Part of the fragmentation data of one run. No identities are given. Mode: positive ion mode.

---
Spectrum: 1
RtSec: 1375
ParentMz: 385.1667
mz: [121.101, 241.047, 253.052, 253.063, 295.204, 349.159, 350.209, 367.139, 367.166, 385.161]
ab: [20, 21, 100, 21, 31, 25, 8, 60, 52, 18]

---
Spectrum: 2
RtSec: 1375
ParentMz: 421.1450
mz: [153.000, 155.105, 195.047, 241.053, 253.048, 267.070, 278.229, 294.228, 296.239, 367.161]
ab: [14, 14, 26, 17, 36, 46, 47, 6, 26, 100]

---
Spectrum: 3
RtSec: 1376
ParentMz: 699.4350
mz: [237.077, 351.187, 369.194, 681.411, 699.441]
ab: [4, 75, 90, 4, 100]

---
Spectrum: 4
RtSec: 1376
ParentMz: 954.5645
mz: [245.125, 358.220, 373.244, 435.252, 582.326, 582.346, 617.363, 695.394, 695.429, 823.458]
ab: [21, 14, 13, 21, 24, 27, 100, 74, 56, 13]

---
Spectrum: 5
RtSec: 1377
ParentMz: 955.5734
mz: [217.141, 330.228, 486.270, 582.333, 583.324, 618.370, 695.409, 696.407, 696.420, 955.576]
ab: [11, 14, 17, 36, 18, 100, 42, 23, 38, 45]

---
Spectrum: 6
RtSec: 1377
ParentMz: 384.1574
mz: [81.070, 114.947, 129.974, 139.992, 180.101, 184.017, 268.103, 284.071, 338.214, 341.133]
ab: [14, 17, 18, 19, 21, 51, 19, 100, 15, 22]

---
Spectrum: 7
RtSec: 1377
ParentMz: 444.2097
mz: [72.086, 143.081, 154.064, 175.012, 181.079, 239.088, 267.078, 277.225, 444.214]
ab: [18, 50, 52, 28, 28, 100, 53, 69, 88]

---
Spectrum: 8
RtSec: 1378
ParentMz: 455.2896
mz: [81.071, 105.072, 129.070, 142.073, 151.067, 204.094, 269.048, 360.260, 381.144, 455.288]
ab: [4, 5, 4, 5, 4, 14, 4, 46, 2, 100]

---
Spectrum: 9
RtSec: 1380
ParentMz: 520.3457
mz: [95.089, 147.061, 147.073, 181.117, 281.053, 287.227, 305.254, 323.260, 416.035, 432.245]
ab: [4, 4, 6, 6, 15, 13, 34, 100, 12, 9]

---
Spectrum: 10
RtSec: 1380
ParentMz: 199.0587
mz: [69.073, 77.040, 102.047, 115.056, 127.056, 128.063, 143.085, 151.055, 152.060, 153.071]
ab: [12, 12, 11, 27, 20, 100, 13, 19, 65, 37]

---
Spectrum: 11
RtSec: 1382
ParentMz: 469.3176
mz: [81.074, 93.070, 239.041, 289.260, 324.117, 469.311]
ab: [9, 43, 15, 81, 28, 100]

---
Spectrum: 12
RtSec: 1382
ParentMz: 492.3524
mz: [85.026, 86.097, 247.067, 259.234, 294.277, 295.237, 295.267, 492.354]
ab: [28, 7, 47, 24, 52, 52, 26, 100]

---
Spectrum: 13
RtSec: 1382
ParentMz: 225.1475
mz: [135.008, 151.020, 162.949, 183.094, 191.018, 192.008, 192.998, 193.010, 207.129, 209.027]
ab: [11, 18, 25, 13, 9, 9, 95, 54, 9, 100]

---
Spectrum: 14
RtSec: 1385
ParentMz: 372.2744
mz: [73.049, 179.953, 248.991, 250.967, 251.967, 266.014, 267.001, 268.002, 355.111, 356.065]
ab: [34, 19, 22, 29, 61, 19, 50, 100, 24, 74]

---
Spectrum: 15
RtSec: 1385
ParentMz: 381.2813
mz: [363.104]
ab: [100]

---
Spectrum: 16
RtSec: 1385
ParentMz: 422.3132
mz: [137.133, 149.017, 363.117, 368.170]
ab: [15, 64, 25, 100]

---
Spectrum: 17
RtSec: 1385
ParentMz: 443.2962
mz: [375.196, 443.296]
ab: [5, 100]

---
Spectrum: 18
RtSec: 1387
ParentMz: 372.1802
mz: [73.048, 234.145, 249.990, 250.965, 251.971, 266.996, 267.999, 281.051, 356.064, 372.186]
ab: [36, 34, 23, 50, 69, 58, 100, 26, 57, 16]

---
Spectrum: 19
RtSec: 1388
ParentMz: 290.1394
mz: [77.045, 103.052, 129.062, 131.051, 156.078, 184.074, 188.067, 202.086, 244.132, 290.135]
ab: [7, 58, 9, 40, 23, 11, 74, 33, 100, 15]

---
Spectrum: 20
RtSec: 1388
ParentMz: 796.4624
mz: [84.083, 183.152, 312.164, 313.155, 385.252, 411.231, 412.205, 412.228, 707.385, 707.420]
ab: [11, 16, 27, 51, 20, 35, 16, 33, 41, 100]

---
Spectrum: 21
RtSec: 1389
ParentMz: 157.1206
mz: [53.940, 55.938, 56.973, 69.935, 70.943, 74.934, 84.967, 141.067, 141.074]
ab: [37, 4, 9, 47, 60, 100, 38, 49, 35]

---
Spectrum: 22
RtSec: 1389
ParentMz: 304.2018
mz: [55.065, 80.049, 113.062, 128.861, 136.105, 136.115, 172.863, 203.157, 231.145, 259.152]
ab: [12, 9, 19, 13, 18, 50, 36, 100, 12, 13]

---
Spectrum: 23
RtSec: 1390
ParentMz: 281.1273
mz: [65.040, 72.940, 105.070, 132.064, 149.022, 150.029, 151.030, 192.983, 248.994, 265.024]
ab: [19, 25, 18, 20, 32, 43, 100, 32, 50, 28]

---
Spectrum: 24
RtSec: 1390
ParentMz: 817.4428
mz: [574.322, 615.351, 771.447, 817.431]
ab: [37, 23, 4, 100]

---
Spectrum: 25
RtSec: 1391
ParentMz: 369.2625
mz: [165.054, 181.056, 211.061, 223.100, 225.093, 237.083, 251.087, 251.101, 333.169, 351.183]
ab: [26, 20, 33, 17, 15, 67, 18, 24, 48, 100]

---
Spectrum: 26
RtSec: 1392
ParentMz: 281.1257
mz: [65.040, 148.910, 150.026, 151.021, 151.033, 203.008, 203.051, 205.017, 248.991, 265.017]
ab: [18, 20, 40, 27, 64, 31, 16, 36, 100, 81]

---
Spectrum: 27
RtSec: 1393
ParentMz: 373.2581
mz: [73.049, 224.940, 250.979, 252.959, 265.017, 267.002, 268.990, 269.009, 283.050, 357.074]
ab: [51, 56, 66, 64, 30, 80, 100, 28, 22, 63]

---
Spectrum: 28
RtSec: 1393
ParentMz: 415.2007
mz: [181.058, 195.062, 211.066, 223.105, 237.081, 333.179, 351.170, 351.204, 369.196, 387.208]
ab: [6, 5, 25, 5, 11, 18, 6, 9, 100, 9]

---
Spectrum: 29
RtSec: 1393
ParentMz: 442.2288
mz: [299.168, 345.175, 345.191]
ab: [16, 17, 100]

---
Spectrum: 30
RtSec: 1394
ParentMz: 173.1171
mz: [55.937, 55.943, 62.984, 67.049, 72.941, 90.904, 103.039, 131.928, 131.934, 132.005]
ab: [9, 9, 12, 8, 10, 100, 19, 11, 14, 8]

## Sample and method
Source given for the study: vinegar
MS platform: Agilent 5977B,  TripleTOF5600
Material: commercial vinegar
Project: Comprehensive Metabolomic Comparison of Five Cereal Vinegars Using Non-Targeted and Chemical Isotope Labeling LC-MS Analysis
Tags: GC-MS, LC-MS
MassIVE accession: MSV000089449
